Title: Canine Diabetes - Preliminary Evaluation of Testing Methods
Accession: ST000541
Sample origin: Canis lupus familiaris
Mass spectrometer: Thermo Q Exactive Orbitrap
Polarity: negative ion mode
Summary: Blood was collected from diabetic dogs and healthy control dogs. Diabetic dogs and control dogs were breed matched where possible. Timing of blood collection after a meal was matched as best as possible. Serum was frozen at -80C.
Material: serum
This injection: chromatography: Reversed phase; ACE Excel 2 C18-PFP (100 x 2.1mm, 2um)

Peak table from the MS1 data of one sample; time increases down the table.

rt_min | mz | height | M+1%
10.05 | 186.0407 | 6.9e4 | -
10.05 | 269.1394 | 5.0e4 | -
10.05 | 209.0367 | 3.7e4 | -
10.05 | 159.0673 | 3.6e4 | -
10.07 | 405.1917 | 3.1e5 | -
10.07 | 395.1629 | 2.2e5 | -
10.07 | 146.9611 | 1.7e5 | -
10.07 | 253.0175 | 1.1e5 | -
10.07 | 229.0176 | 4.8e4 | -
10.08 | 178.0509 | 1.3e5 | -
10.08 | 415.1975 | 1.1e5 | -
10.08 | 379.0831 | 7.6e4 | 21
10.08 | 276.1272 | 4.8e4 | -
10.08 | 253.1080 | 4.1e4 | -
10.08 | 91.0296 | 4.0e4 | -
10.08 | 429.1771 | 3.9e4 | -
10.10 | 176.9603 | 6.0e4 | -
10.10 | 320.8863 | 4.4e4 | -
10.11 | 242.9433 | 4.9e5 | -
10.11 | 152.9786 | 6.8e4 | -
10.11 | 113.0355 | 6.6e4 | -
10.11 | 240.9122 | 4.2e4 | -
10.13 | 309.1014 | 8.7e4 | -
10.13 | 170.9442 | 7.2e4 | -
10.13 | 244.9951 | 3.3e4 | -
10.14 | 164.9272 | 4.5e5 | -
10.14 | 158.9786 | 1.6e5 | -
10.14 | 485.1775 | 1.2e5 | -
10.14 | 260.1137 | 7.0e4 | -
10.14 | 186.0407 | 6.3e4 | -
10.14 | 690.3162 | 4.1e4 | 45
10.16 | 391.1894 | 5.5e4 | -
10.16 | 378.9182 | 4.5e4 | -
10.16 | 154.8986 | 3.7e4 | -
10.16 | 115.0149 | 3.6e4 | -
10.16 | 344.6544 | 3.5e4 | 61
10.19 | 273.0880 | 5.5e4 | -
10.19 | 94.9247 | 4.3e4 | -
10.20 | 175.9594 | 1.4e5 | -
10.20 | 136.0517 | 1.4e5 | -
10.20 | 163.0625 | 1.0e5 | -
10.20 | 304.9139 | 1.0e5 | -
10.20 | 164.9570 | 8.3e4 | -
10.20 | 111.0200 | 7.2e4 | -
10.20 | 140.0467 | 6.6e4 | -
10.20 | 137.0357 | 4.9e4 | -
10.20 | 533.1304 | 4.9e4 | -
10.20 | 175.0623 | 4.7e4 | -
10.20 | 95.0248 | 4.6e4 | -
10.20 | 127.0513 | 4.6e4 | -
10.20 | 84.0086 | 4.2e4 | -
10.20 | 164.0466 | 4.1e4 | -
10.20 | 123.0565 | 3.9e4 | -
10.20 | 126.0309 | 3.7e4 | -
10.20 | 239.0019 | 3.7e4 | -
10.20 | 427.1965 | 3.5e4 | -
10.21 | 310.9309 | 1.1e5 | -
10.23 | 498.2897 | 2.8e5 | 31
10.23 | 494.2584 | 2.0e5 | 30
10.23 | 409.2230 | 1.2e5 | -
10.23 | 215.1286 | 5.4e4 | -
10.23 | 347.1531 | 4.1e4 | -
10.24 | 275.0231 | 5.2e5 | 12
10.24 | 159.1026 | 2.2e5 | 9
10.24 | 347.2438 | 1.7e5 | -
10.27 | 155.0715 | 5.3e4 | -
10.27 | 528.2944 | 3.3e4 | -
10.29 | 290.9969 | 4.2e5 | 14
10.29 | 138.0197 | 2.2e5 | 7
10.29 | 213.1132 | 1.9e5 | 14
10.29 | 264.0124 | 5.5e4 | -
10.29 | 281.0026 | 3.3e4 | -
10.30 | 185.1182 | 6.8e4 | -
10.30 | 180.0301 | 4.0e4 | -
10.32 | 271.1551 | 6.8e4 | -
10.33 | 225.1132 | 5.1e5 | 12
10.33 | 405.2050 | 9.0e4 | -
10.33 | 241.0176 | 5.0e4 | -
10.33 | 325.2017 | 4.0e4 | -
10.33 | 247.0950 | 3.8e4 | -
10.35 | 437.2157 | 1.8e5 | -
10.35 | 496.2740 | 9.8e4 | 27
10.35 | 407.2057 | 6.7e4 | -
10.35 | 169.0866 | 6.7e4 | -
10.36 | 166.9243 | 1.4e5 | -
10.38 | 259.0643 | 5.4e4 | -
10.38 | 583.3129 | 4.7e4 | -
10.38 | 313.1657 | 4.1e4 | -
10.39 | 180.9730 | 3.5e5 | -
10.39 | 449.2759 | 1.2e5 | -
10.39 | 375.1674 | 6.1e4 | -
10.39 | 439.2470 | 4.8e4 | -
10.41 | 119.0251 | 4.2e4 | -
10.41 | 201.1133 | 3.3e4 | -
10.42 | 109.0407 | 2.7e5 | -
10.42 | 211.0975 | 1.3e5 | -
10.42 | 333.6517 | 7.0e4 | 47
10.42 | 229.0538 | 6.8e4 | -
10.42 | 121.0520 | 6.2e4 | -
10.42 | 427.1973 | 6.1e4 | -
10.42 | 150.0673 | 3.5e4 | -
10.42 | 213.1132 | 3.3e4 | -
10.44 | 215.1287 | 5.1e5 | 14
10.44 | 223.0975 | 4.6e5 | -
10.44 | 248.1291 | 1.3e5 | -
10.44 | 237.1109 | 5.4e4 | -
10.44 | 179.1077 | 3.5e4 | -
10.47 | 439.2468 | 1.7e5 | 20
10.47 | 124.0517 | 1.0e5 | -
10.47 | 130.0411 | 9.9e4 | 8
10.47 | 134.0361 | 9.9e4 | -
10.47 | 148.0516 | 9.8e4 | -
10.47 | 120.0568 | 9.6e4 | -
10.47 | 107.0442 | 7.6e4 | -
10.47 | 118.0411 | 5.7e4 | -
10.47 | 133.0520 | 5.1e4 | -
10.47 | 120.0204 | 3.5e4 | -
10.47 | 187.0623 | 3.3e4 | -
10.48 | 205.0618 | 2.4e5 | 11
10.48 | 429.2128 | 2.0e5 | -
10.50 | 253.1080 | 1.3e5 | -
10.50 | 180.8996 | 1.0e5 | -
10.50 | 227.1289 | 9.8e4 | 11
10.50 | 232.9146 | 7.5e4 | -
10.50 | 92.9276 | 6.1e4 | -
10.50 | 151.0401 | 3.7e4 | -
10.51 | 301.0719 | 8.4e4 | -
10.52 | 329.2331 | 1.5e5 | 18
10.52 | 353.2332 | 1.1e5 | -
10.54 | 181.0870 | 4.2e5 | 10
10.54 | 287.1398 | 9.6e4 | -
10.54 | 254.9791 | 5.8e4 | -
10.54 | 217.0634 | 4.7e4 | -
10.54 | 180.0789 | 3.2e4 | -
10.55 | 310.1636 | 1.3e5 | -
10.55 | 173.1182 | 1.2e5 | -
10.55 | 316.9477 | 5.5e4 | -
10.55 | 327.6518 | 3.9e4 | 40
10.57 | 334.6596 | 8.4e4 | 35
10.57 | 367.1394 | 4.1e4 | -
10.58 | 237.0225 | 3.5e4 | -
10.59 | 439.2469 | 1.9e5 | 22
10.59 | 210.0409 | 5.8e4 | -
10.59 | 183.1025 | 3.9e4 | -
10.59 | 496.2738 | 3.6e4 | 31
10.61 | 227.1289 | 2.8e5 | 13
10.63 | 102.9488 | 6.5e4 | -
10.64 | 169.0870 | 1.3e5 | -
10.64 | 187.0975 | 7.0e4 | -
10.64 | 267.0872 | 4.2e4 | -
10.65 | 566.2767 | 2.3e5 | 33
10.65 | 236.1291 | 1.1e5 | 14
10.65 | 119.9470 | 1.1e5 | -
10.65 | 628.2474 | 4.2e4 | -
10.65 | 634.2645 | 3.6e4 | -
10.65 | 556.2479 | 3.3e4 | -
10.67 | 197.9631 | 8.1e4 | -
10.67 | 218.0457 | 7.2e4 | -
10.67 | 217.0295 | 3.2e4 | -
10.68 | 254.0935 | 2.5e5 | 15
10.70 | 115.0400 | 4.9e5 | -
10.70 | 361.1267 | 1.8e5 | -
10.70 | 177.0919 | 1.7e5 | -
10.70 | 110.0359 | 1.2e5 | -
10.70 | 146.9661 | 9.4e4 | -
10.70 | 373.1688 | 8.5e4 | 24
10.70 | 141.0922 | 4.8e4 | -
10.70 | 329.2332 | 4.5e4 | -
10.70 | 162.0675 | 4.2e4 | -
10.71 | 258.9157 | 8.0e4 | -
10.74 | 227.1289 | 1.3e5 | -
10.74 | 209.0853 | 8.8e4 | 15
10.74 | 193.0352 | 3.3e4 | -
10.76 | 225.1495 | 1.2e5 | 17
10.76 | 674.3217 | 6.4e4 | 38
10.76 | 437.2157 | 5.5e4 | -
10.76 | 241.1444 | 3.7e4 | -
10.77 | 92.0066 | 2.0e5 | -
10.77 | 223.0977 | 3.7e4 | -
10.78 | 336.6570 | 7.8e4 | 14
10.78 | 283.1550 | 3.4e4 | -
10.80 | 566.2768 | 4.5e5 | 32
10.80 | 628.2471 | 8.4e4 | 38
10.80 | 556.2486 | 7.1e4 | 33
10.80 | 634.2640 | 7.0e4 | 32
10.81 | 88.0036 | 7.3e4 | -
10.81 | 496.2744 | 3.5e4 | 38
10.83 | 129.9758 | 1.7e5 | -
10.84 | 169.0870 | 8.1e4 | -
10.84 | 265.0175 | 5.3e4 | -
10.87 | 157.0640 | 2.2e5 | -
10.87 | 434.1014 | 6.5e4 | -
10.87 | 444.0580 | 4.3e4 | -
10.87 | 180.0596 | 3.8e4 | -
10.87 | 314.1015 | 3.3e4 | -
10.88 | 276.1450 | 4.1e5 | -
10.88 | 315.1176 | 3.5e5 | 14
10.88 | 266.1164 | 1.9e5 | -
10.88 | 84.0811 | 1.9e5 | -
10.88 | 376.0697 | 1.9e5 | -
